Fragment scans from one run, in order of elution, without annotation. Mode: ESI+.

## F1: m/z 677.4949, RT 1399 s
strong (>30%): 519.397
medium (5-30%): 211.080 221.135 251.151 262.246 263.148 319.175 319.193 335.280 371.244 391.237 407.300 459.257 519.419 519.437 520.396 545.411 613.442 631.445 643.487 643.509
weak (<5%): 205.102 262.260 323.207 371.260 519.757 520.421 631.455

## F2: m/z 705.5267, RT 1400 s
strong (>30%): 138.038 207.109 447.245 487.273 557.348 575.362
medium (5-30%): 81.079 234.133 239.101 329.177 335.228 363.190 363.229 377.240 405.233 418.280 423.239 424.248 435.244 445.263 446.272 465.296 475.272 475.291 557.375 559.375 577.377 599.403

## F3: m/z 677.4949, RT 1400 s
strong (>30%): 519.375
medium (5-30%): 109.113 139.043 208.029 223.142 223.159 247.145 261.157 279.237 313.286 314.287 314.299 333.252 333.265 407.286 407.300 473.899 473.924 519.355 519.396 519.419 559.406 585.418 585.446 605.400 631.425 631.440 643.460

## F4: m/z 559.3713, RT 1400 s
strong (>30%): 100.138 130.038 437.308 533.323
medium (5-30%): 74.960 74.967 181.072 181.085 259.002 259.012 409.369 409.386 437.357 533.341 533.364

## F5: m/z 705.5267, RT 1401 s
strong (>30%): 319.249 423.266 447.264
medium (5-30%): 55.028 135.131 139.055 195.117 198.066 211.081 212.085 223.151 253.125 263.150 317.235 335.167 335.185 349.188 420.310 435.265 447.294 463.296 487.291 519.394 519.417 557.375 558.384 575.385 577.408

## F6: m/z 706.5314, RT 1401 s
strong (>30%): 94.016 335.170 435.264 447.265 448.265 448.283 450.282 488.296 558.383 576.389
medium (5-30%): 95.022 96.032 196.123 223.112 263.148 334.203 337.229 447.284 448.299 487.291 535.419 540.361 548.425 558.178 572.425 576.410 578.404 635.700

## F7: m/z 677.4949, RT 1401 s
strong (>30%): 95.099 125.035 477.383 631.445 631.462
medium (5-30%): 92.034 95.023 95.035 95.107 349.775 349.788 365.218 365.248 365.261 389.010 389.023 493.356 507.391 517.414 519.394 519.545 525.472 557.406 576.439 631.490 631.514 643.489 643.510

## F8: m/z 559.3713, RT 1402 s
strong (>30%): 437.334 516.890
medium (5-30%): 125.007 137.107 137.116 284.769 322.936 322.956 437.367 516.934 559.371
weak (<5%): 56.894 189.204 284.794 322.982 414.160 437.383 437.399 437.427

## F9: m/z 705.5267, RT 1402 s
strong (>30%): 447.263
medium (5-30%): 109.116 139.051 155.124 207.118 211.077 249.245 251.143 253.128 295.172 295.184 319.248 323.210 335.170 337.256 377.220 377.234 391.234 417.288 435.266 446.290 447.298 447.322 557.375 559.387 575.392 577.401
weak (<5%): 547.394

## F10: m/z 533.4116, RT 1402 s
strong (>30%): 57.080 81.081 81.090 85.116 85.122 105.081 153.143 218.141 221.135 313.295 335.250 533.411
medium (5-30%): 81.098 117.989 153.154 153.838 154.035 154.044 214.969 221.160 253.980 253.990 269.168 313.330 313.343 313.663 383.291 430.174

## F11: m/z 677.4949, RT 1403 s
strong (>30%): 83.061 193.065 221.135 245.172 331.213 365.217 387.238 421.319 519.398 533.426 631.490
medium (5-30%): 83.073 193.091 269.152 283.245 313.299 313.937 331.233 337.184 407.299 421.335 426.401 507.397 519.421 565.214 617.436 631.539 643.495

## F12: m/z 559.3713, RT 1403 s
strong (>30%): 437.330
medium (5-30%): 105.047 136.068 170.801 437.348 437.370 437.410 437.659 438.077 439.539 559.371
weak (<5%): 105.055 112.881 136.077 166.899 183.814 183.824 386.731 437.395 438.459 438.475 446.864

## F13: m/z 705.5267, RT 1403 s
strong (>30%): 79.028 139.055 207.119 207.130 283.144 447.266 447.285 585.404
medium (5-30%): 123.098 149.112 151.053 162.120 253.126 263.146 295.173 320.248 322.132 322.164 322.181 377.213 377.232 409.136 435.265 507.356 547.415 547.434 557.377 575.385

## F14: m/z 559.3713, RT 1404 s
strong (>30%): 145.038 437.333 559.370
medium (5-30%): 145.060 360.233 437.908 484.180
weak (<5%): 145.072 419.319 437.386 437.426 506.890

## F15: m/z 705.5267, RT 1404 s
strong (>30%): 447.265
medium (5-30%): 79.028 83.097 194.110 263.148 335.171 335.211 335.244 336.177 351.235 351.249 391.272 407.224 435.265 445.285 447.883 487.300 557.376 559.390 559.414 577.399
weak (<5%): 263.162 335.255 405.297 427.334 447.895 557.252 575.381

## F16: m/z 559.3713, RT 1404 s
strong (>30%): 437.332 559.372
medium (5-30%): 437.368 510.200
weak (<5%): 437.386 467.553

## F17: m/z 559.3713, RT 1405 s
strong (>30%): 437.333 559.370
medium (5-30%): 145.043 342.092 406.022 437.367 437.385
weak (<5%): 145.052 145.062 163.160 206.967 305.801 341.203 406.061 483.862 495.173 495.187

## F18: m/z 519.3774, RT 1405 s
strong (>30%): 55.065 67.066 69.082 79.067 81.083 83.098 95.098 109.117 123.058
medium (5-30%): 53.050 67.075 77.050 81.091 83.106 93.083 93.090 95.117 105.048 107.097 109.126 109.137 121.114 121.124 123.080 135.132 135.138 268.725 362.273

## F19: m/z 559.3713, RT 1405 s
strong (>30%): 401.990 437.310 437.324
medium (5-30%): 122.887 262.058 358.363 380.796 402.024 402.043 402.056 417.876 437.346 437.359 439.220 484.117 559.365
weak (<5%): 122.894 380.822 402.073 402.108 417.904 437.377 437.388 437.734 438.513 439.236 484.153 496.210

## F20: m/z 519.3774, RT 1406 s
strong (>30%): 79.064 81.079 95.095 123.053
medium (5-30%): 55.062 57.079 67.063 68.066 77.046 81.087 81.103 83.094 93.079 93.090 95.106 105.043 105.051 107.094 109.111 121.112 121.120 123.074 149.142 163.154
weak (<5%): 57.087 105.999 107.104 109.145

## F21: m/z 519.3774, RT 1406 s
strong (>30%): 79.062 81.079 95.094 123.053
medium (5-30%): 55.061 57.078 67.062 77.047 79.069 79.086 95.105 105.043 105.078 121.109 121.118 123.065 123.074 123.083 123.125 435.712 435.760
weak (<5%): 55.070 57.085 67.069 81.101 109.110 123.103 435.782

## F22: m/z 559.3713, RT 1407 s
strong (>30%): 147.133 437.330 559.371
medium (5-30%): 69.968 69.978 81.914 132.973 147.147 147.166 147.177 326.964 437.361 437.375 437.703 437.717 440.009 440.026
weak (<5%): 81.922 104.928 147.188 283.754 283.771 339.188 339.205 437.405 437.421 437.746 437.875

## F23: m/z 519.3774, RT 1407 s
strong (>30%): 79.066 81.081 95.099 107.099 123.059 123.133
medium (5-30%): 67.065 69.081 69.088 79.077 79.083 83.099 95.118 97.114 97.125 105.049 107.106 109.115 121.116 123.068 135.130 151.165 151.173 193.107 275.293 275.305 287.719 419.508

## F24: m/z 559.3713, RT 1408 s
strong (>30%): 57.999 105.042 145.036 437.312
medium (5-30%): 58.015 62.995 105.067 144.032 144.040 145.050 194.985 194.999 234.765 234.778 247.924 265.214 347.084 394.324 413.201 413.219 437.333 437.343 467.652 527.819 538.925 538.958 553.042 559.373

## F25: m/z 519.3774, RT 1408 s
strong (>30%): 67.063 67.069 77.048 79.063 95.095 105.044 123.054 123.065 123.127 129.077
medium (5-30%): 69.078 69.089 77.058 81.079 81.085 95.112 105.065 109.112 123.076 123.102 123.112 126.833 129.098 133.143 149.141 149.154 149.164 159.902

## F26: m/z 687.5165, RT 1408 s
strong (>30%): 55.063 123.129 155.044 169.113 169.168 377.169 447.281 489.331 503.345 599.400
medium (5-30%): 139.044 153.064 153.073 169.121 169.182 208.116 208.130 293.149 317.702 364.192 375.227 434.277 447.295 545.362 560.413 571.410 599.452 601.420

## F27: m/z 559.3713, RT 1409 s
strong (>30%): 437.327 437.339 439.500
medium (5-30%): 391.899 437.373 439.520 440.736 519.443 519.460 559.371
weak (<5%): 322.358

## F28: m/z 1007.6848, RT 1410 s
strong (>30%): 375.278 449.275 459.331 511.368 531.290 541.344 555.362 567.367 586.396 598.377 647.451 659.412 661.436 673.485 681.474
medium (5-30%): 331.216 403.277 511.386 581.107 613.392 614.445 637.412 643.423 659.431 663.446 673.507 679.452 695.493

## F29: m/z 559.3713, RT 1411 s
strong (>30%): 162.032 162.041 221.136 437.328 559.376
medium (5-30%): 162.052 162.068 162.082 207.118 207.132 241.806 241.818 412.945 412.962 437.369 438.091 499.236 499.256
weak (<5%): 221.166

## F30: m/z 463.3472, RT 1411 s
strong (>30%): 95.100 463.348
medium (5-30%): 88.097 95.118 95.131 271.248 293.777 293.793
weak (<5%): 82.015 88.106 267.828 267.838 438.079 438.098

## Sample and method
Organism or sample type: Euphorbia pithyusa ssp. cupanii
MS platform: 6520 Quadrupole Time-of-Flight LC/MS
Preparation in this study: Extract of aerial parts and chromatographic fractions analysed by untargeted LC-MS/MS on an Agilent 6520 Q-TOF.
This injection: material: aerial parts
Project: Euphorbia pithyusa ssp. cupanii (plant) extract and fractions
